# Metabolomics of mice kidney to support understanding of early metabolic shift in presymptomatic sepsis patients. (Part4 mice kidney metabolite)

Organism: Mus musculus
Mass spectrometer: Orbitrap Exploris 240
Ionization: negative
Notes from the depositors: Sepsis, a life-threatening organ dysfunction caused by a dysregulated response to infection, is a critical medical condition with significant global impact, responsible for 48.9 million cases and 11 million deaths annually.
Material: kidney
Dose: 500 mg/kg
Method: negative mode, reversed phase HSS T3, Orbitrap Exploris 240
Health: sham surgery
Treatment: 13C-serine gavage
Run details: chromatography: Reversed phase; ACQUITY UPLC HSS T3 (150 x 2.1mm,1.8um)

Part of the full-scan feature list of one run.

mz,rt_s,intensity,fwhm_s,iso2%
228.846,317,5.7e4,14,-
223.902,317,7.3e4,25,-
344.183,318,2.8e5,3,-
375.969,318,7.4e4,2,-
377.965,318,5.6e4,3,-
91.912,318,5.4e4,25,-
321.985,319,3.2e5,3,-
531.222,319,1.8e5,3,-
332.014,319,1.8e5,3,-
323.982,319,1.2e5,3,-
367.990,319,6.8e4,3,-
361.955,319,6.7e4,3,-
155.119,319,6.0e4,3,-
92.920,319,5.0e4,26,-
380.967,319,4.8e4,3,-
342.002,319,3.8e5,3,-
239.903,319,1.6e5,27,-
315.065,319,1.3e5,3,-
341.012,319,1.2e5,3,-
235.082,319,1.0e5,3,-
400.231,319,8.0e4,3,-
314.057,319,7.9e4,3,-
305.036,319,7.7e4,3,-
304.028,319,7.2e4,3,-
343.010,319,7.1e4,3,-
377.979,319,6.9e4,3,-
375.982,319,6.4e4,3,-
317.065,319,5.6e4,3,-
428.050,319,5.3e4,3,-
363.011,319,5.0e4,3,-
102.949,320,2.7e5,12,-
346.162,320,5.8e4,3,-
417.962,320,5.7e4,3,-
295.094,321,1.8e5,3,-
397.061,321,1.6e5,3,-
277.083,321,9.7e4,3,-
407.933,321,9.3e4,3,-
387.189,321,6.7e4,3,-
382.993,321,5.6e4,3,-
409.930,321,4.7e4,3,-
309.109,321,2.9e5,3,-
202.072,321,1.3e5,3,-
131.035,321,9.3e4,3,-
468.294,321,8.7e4,3,-
339.838,321,6.1e4,39,-
292.130,322,1.5e5,3,-
316.151,322,7.3e4,4,-
277.119,322,5.2e4,3,-
533.172,323,2.3e5,3,-
455.155,323,1.7e5,3,-
276.981,323,1.2e5,3,-
266.090,323,1.0e5,3,-
482.174,323,9.4e4,3,-
312.958,323,9.2e4,2,-
304.063,323,7.5e4,2,-
287.010,323,7.3e4,3,-
314.955,323,6.0e4,2,-
134.047,323,5.7e4,3,-
380.082,323,3.7e5,3,-
390.954,323,3.0e5,3,57
459.930,323,2.2e5,3,50
400.983,323,1.9e5,3,-
302.066,323,1.5e5,3,-
411.012,323,1.3e5,3,-
469.959,323,1.2e5,3,-
479.988,323,1.0e5,3,-
301.131,323,9.8e4,3,-
495.907,323,9.1e4,3,-
497.904,323,7.8e4,3,-
434.990,323,7.8e4,3,-
426.931,323,4.9e4,3,-
292.167,324,3.3e5,3,-
134.865,324,2.3e5,26,-
256.955,324,1.0e5,28,-
373.220,324,7.6e4,3,-
149.887,324,6.2e4,25,-
397.061,325,1.1e5,3,-
238.858,325,1.0e5,26,-
126.881,325,2.0e5,5,-
187.861,325,1.4e5,25,-
172.868,325,1.2e5,26,-
185.845,325,1.2e5,25,-
240.855,325,6.7e4,22,-
320.886,325,5.6e4,26,-
278.960,326,2.0e5,3,-
288.989,326,1.9e5,3,-
183.848,326,1.9e5,23,-
164.836,326,1.7e5,27,-
389.984,326,1.3e5,3,-
314.937,326,1.3e5,3,-
157.872,326,1.3e5,26,-
197.808,326,1.3e5,9,-
268.932,326,1.2e5,3,-
189.858,326,9.3e4,26,-
304.908,326,9.1e4,3,-
233.963,326,8.2e4,3,-
306.905,326,8.0e4,3,-
74.025,326,7.7e4,3,-
316.934,326,7.4e4,3,-
269.940,326,7.0e4,3,-
400.013,326,6.9e4,3,-
324.966,326,6.8e4,3,-
193.877,326,6.6e4,23,-
153.900,326,6.3e4,23,-
265.851,326,6.2e4,24,-
243.991,326,6.1e4,5,-
280.957,326,5.6e4,3,-
410.042,326,5.5e4,4,-
306.041,326,5.4e4,3,-
270.929,326,5.2e4,3,-
233.097,327,1.5e5,3,-
357.961,327,1.3e5,3,-
359.958,327,8.9e4,3,-
168.836,327,8.5e4,26,-
129.867,327,7.7e4,25,-
321.985,327,7.2e4,3,-
199.805,327,5.7e4,24,-
414.247,327,4.8e4,4,-
336.859,327,1.9e5,26,-
180.973,327,1.5e5,26,-
177.957,327,1.4e5,27,-
274.141,327,1.0e5,3,-
231.871,327,8.7e4,25,-
326.830,327,8.3e4,25,-
257.914,327,7.5e4,26,-
197.890,327,7.0e4,24,-
182.897,327,6.6e4,25,-
205.840,328,3.1e5,9,-
207.837,328,3.1e5,24,-
219.845,328,2.6e5,25,-
229.874,328,2.5e5,26,-
155.874,328,2.0e5,27,-
180.900,328,1.9e5,25,-
170.871,328,1.9e5,26,-
136.910,328,1.8e5,26,-
279.099,328,1.8e5,3,-
221.842,328,1.8e5,25,-
197.902,328,1.8e5,25,-
128.878,328,1.3e5,27,-
161.850,328,1.2e5,10,-
123.902,328,1.1e5,27,-
257.819,328,1.0e5,24,-
219.863,328,9.1e4,24,-
238.875,328,8.9e4,10,-
248.887,328,7.3e4,25,-
336.157,328,7.2e4,3,-
138.907,328,5.9e4,26,-
258.916,328,5.7e4,26,-
293.885,328,5.5e4,24,-
279.905,328,4.8e4,6,-
227.894,329,3.6e5,25,-
137.899,329,3.1e5,26,-
221.947,329,2.9e5,27,-
102.949,329,2.6e5,10,-
211.918,329,2.2e5,25,-
170.833,329,1.4e5,26,-
167.928,329,1.1e5,25,-
172.830,329,7.8e4,26,-
134.988,329,7.5e4,27,-
359.183,329,7.4e4,3,-
148.879,329,7.3e4,25,-
201.889,329,7.2e4,9,-
213.915,329,6.8e4,24,-
213.873,329,5.3e4,24,-
307.016,330,3.1e5,4,-
416.129,330,1.8e5,3,-
363.050,330,1.7e5,3,-
296.987,330,1.7e5,3,-
338.112,330,1.4e5,3,-
385.032,330,1.4e5,2,-
376.011,330,1.1e5,3,-
309.013,330,1.1e5,2,-
315.049,330,9.9e4,4,-
298.984,330,9.3e4,4,-
463.983,330,8.8e4,3,-
308.125,330,7.1e4,3,-
638.916,330,7.1e4,3,-
386.118,330,6.7e4,3,-
330.022,330,6.6e4,3,-
334.961,330,5.9e4,3,-
332.964,330,5.9e4,3,-
475.983,331,4.0e5,3,-
359.055,331,3.8e5,3,-
273.054,331,3.7e5,3,-
400.179,331,3.3e5,3,-
607.269,331,2.9e5,2,-
352.100,331,2.5e5,3,-
442.173,331,2.4e5,3,-
299.992,331,2.3e5,4,17
512.156,331,2.0e5,3,-
685.285,331,2.0e5,3,-
286.177,331,1.9e5,3,-
513.162,331,1.9e5,3,-
255.044,331,1.8e5,3,-
488.178,331,1.7e5,3,-
263.026,331,1.3e5,3,-
603.107,331,1.3e5,3,-
302.136,331,1.3e5,3,-
318.167,331,1.2e5,3,-
394.162,331,1.2e5,3,-
360.177,331,1.0e5,3,-
386.039,331,9.6e4,3,-
307.986,331,8.9e4,4,-
161.046,331,8.6e4,4,-
188.093,331,7.5e4,2,-
305.989,331,7.2e4,3,-
203.082,331,6.3e4,3,-
309.983,331,6.0e4,3,-
233.937,331,5.3e4,3,-
301.152,331,5.2e4,5,-
199.007,331,4.9e4,5,-
435.147,331,3.8e5,3,-
616.290,331,3.0e5,3,-
489.166,331,2.2e5,3,-
154.089,331,2.0e5,3,-
171.116,331,2.0e5,3,-
447.177,331,1.8e5,3,-
437.144,331,1.4e5,3,-
240.109,331,1.2e5,3,-
302.080,331,1.1e5,3,-
399.083,331,8.7e4,4,-
125.036,331,8.1e4,3,-
288.156,331,7.9e4,4,-
299.119,331,7.4e4,3,-
316.057,331,7.1e4,3,-
591.106,331,6.5e4,3,-
262.018,331,6.0e4,3,-
357.214,331,5.9e4,3,-
180.034,331,4.9e4,7,-
386.005,332,3.4e5,3,-
357.226,332,2.8e5,3,-
162.982,332,2.7e5,9,-
297.122,332,2.2e5,3,-
375.976,332,2.1e5,3,-
261.146,332,1.7e5,3,-
316.188,332,1.6e5,8,-
375.139,332,1.5e5,3,-
503.101,332,1.4e5,3,-
326.060,332,1.3e5,4,-
405.073,332,1.2e5,3,-
321.001,332,8.9e4,4,-
274.141,332,8.7e4,5,-
345.025,332,8.4e4,3,-
365.948,332,8.3e4,3,-
310.118,332,8.2e4,3,-
267.079,332,7.2e4,3,-
316.038,332,7.1e4,3,-
377.974,332,6.8e4,3,-
367.945,332,6.2e4,3,-
357.052,332,5.9e4,3,-
110.976,332,4.8e4,4,-
320.173,333,4.0e5,3,-
504.105,333,9.7e4,3,-
555.192,333,2.8e5,3,-
324.133,333,1.8e5,3,-
453.170,333,1.7e5,3,-
392.128,333,1.6e5,3,-
426.089,333,1.5e5,3,-
427.097,333,1.3e5,2,-
371.266,333,1.0e5,3,-
669.185,333,9.3e4,3,-
402.149,333,8.1e4,3,-
233.013,333,8.0e4,3,-
316.152,333,7.1e4,4,-
434.123,333,7.0e4,3,-
600.191,333,5.2e4,3,-
326.130,333,5.2e4,3,-
186.077,334,4.0e5,3,-
373.209,334,3.6e5,2,-
720.271,334,3.4e5,3,-
381.155,334,3.4e5,3,-
661.134,334,2.8e5,3,-
232.931,334,2.3e5,7,-
497.063,334,2.3e5,3,-
188.942,334,1.9e5,7,-
587.007,334,1.8e5,2,-
431.076,334,1.8e5,3,-
421.044,334,1.8e5,3,-
318.010,334,1.7e5,3,-
254.976,334,1.6e5,4,-
408.175,334,1.6e5,3,-
345.178,334,1.5e5,3,-
584.122,334,1.4e5,3,-
157.931,334,1.3e5,7,-
318.167,334,1.3e5,3,-
420.035,334,1.3e5,4,-
229.937,334,1.2e5,7,-
472.077,334,1.2e5,3,-
294.030,334,1.1e5,3,-
399.114,334,1.1e5,3,-
297.939,334,1.1e5,3,-
299.936,334,1.1e5,4,-
213.124,334,1.0e5,7,-
143.952,334,1.0e5,6,-
280.041,334,9.9e4,4,-
383.151,334,9.3e4,4,-
175.942,334,8.8e4,7,-
185.947,334,8.7e4,7,-
322.980,334,8.7e4,4,-
575.006,334,8.4e4,3,-
421.927,334,8.1e4,4,-
253.968,334,7.6e4,4,-
191.020,334,7.4e4,6,-
141.936,334,6.5e4,7,-
189.940,334,6.2e4,7,-
293.939,334,6.0e4,3,-
308.007,334,5.6e4,3,-
366.131,334,5.2e4,4,-
186.934,334,5.0e4,5,-
297.978,334,4.8e4,3,-
457.904,334,4.7e4,3,-
426.073,335,2.6e5,3,-
459.171,335,1.8e5,3,-
302.172,335,1.5e5,3,-
374.049,335,1.1e5,3,-
377.989,335,1.0e5,4,-
441.045,335,9.1e4,4,-
315.168,335,8.9e4,3,-
395.170,335,8.1e4,3,-
464.045,335,5.9e4,3,-
473.187,335,5.8e4,3,-
382.062,335,5.6e4,3,-
346.162,335,5.6e4,3,-
749.940,335,5.3e4,3,-
256.973,335,5.0e4,4,-
210.026,335,4.9e4,5,-
316.963,335,4.8e4,4,-
282.007,335,4.8e4,4,-
496.055,335,2.6e5,4,-
244.130,335,2.4e5,3,-
501.079,335,2.3e5,3,-
312.951,335,1.6e5,4,-
361.105,335,1.4e5,3,-
354.999,335,1.2e5,5,-
367.961,335,1.1e5,4,-
359.194,335,8.4e4,3,-
359.230,335,8.4e4,3,-
455.932,335,7.5e4,5,-
532.032,335,7.4e4,3,-
306.999,335,6.7e4,5,-
326.992,335,6.7e4,4,-
232.976,335,4.9e4,3,-
392.035,336,3.3e5,3,-
125.873,336,3.1e5,2,-
382.006,336,2.8e5,3,-
298.965,336,2.5e5,3,-
376.981,336,1.7e5,3,-
288.937,336,1.4e5,5,-
371.977,336,1.2e5,3,-
384.002,336,9.8e4,3,-
641.376,336,9.8e4,3,-
300.963,336,7.9e4,3,-
290.934,336,7.3e4,5,-
373.974,336,7.1e4,3,-
422.987,336,6.6e4,3,-
366.953,336,6.1e4,3,-
321.972,336,6.1e4,5,-
326.911,336,5.3e4,5,-
630.866,336,5.0e4,5,-
207.931,337,2.4e5,12,-
188.986,337,1.8e5,3,-
286.177,337,1.8e5,3,-
101.941,337,1.1e5,14,-
415.231,337,1.0e5,3,-
324.913,337,7.2e4,5,-
158.908,337,6.2e4,7,-
258.146,337,2.9e5,3,-
102.949,337,2.7e5,6,-
211.918,337,2.0e5,11,-
123.902,337,1.2e5,12,-
257.913,337,7.3e4,11,-
129.867,337,7.1e4,5,-
511.793,337,7.0e4,13,-
133.907,337,6.7e4,5,-
223.902,337,6.1e4,11,-
199.899,337,6.0e4,10,-
274.859,337,5.6e4,43,-
465.787,337,5.6e4,27,-
303.913,337,5.3e4,5,-
126.881,338,2.4e5,5,-
216.981,338,1.6e5,4,-
197.902,338,1.5e5,11,-
325.989,338,1.4e5,2,-
346.047,338,1.4e5,3,-
336.018,338,1.3e5,3,-
167.928,338,1.1e5,11,-
256.955,338,1.0e5,12,-
197.808,338,8.9e4,12,-
134.988,338,8.9e4,12,-
327.987,338,8.2e4,3,-
248.887,338,8.1e4,12,-
197.890,338,7.7e4,11,-
568.311,338,5.5e4,3,-
170.871,339,1.9e5,12,-
239.903,339,1.4e5,12,-
332.183,339,1.2e5,3,-
172.830,339,8.2e4,12,-
231.871,339,8.1e4,11,-
248.904,339,6.0e4,11,-
163.929,339,4.8e4,10,-
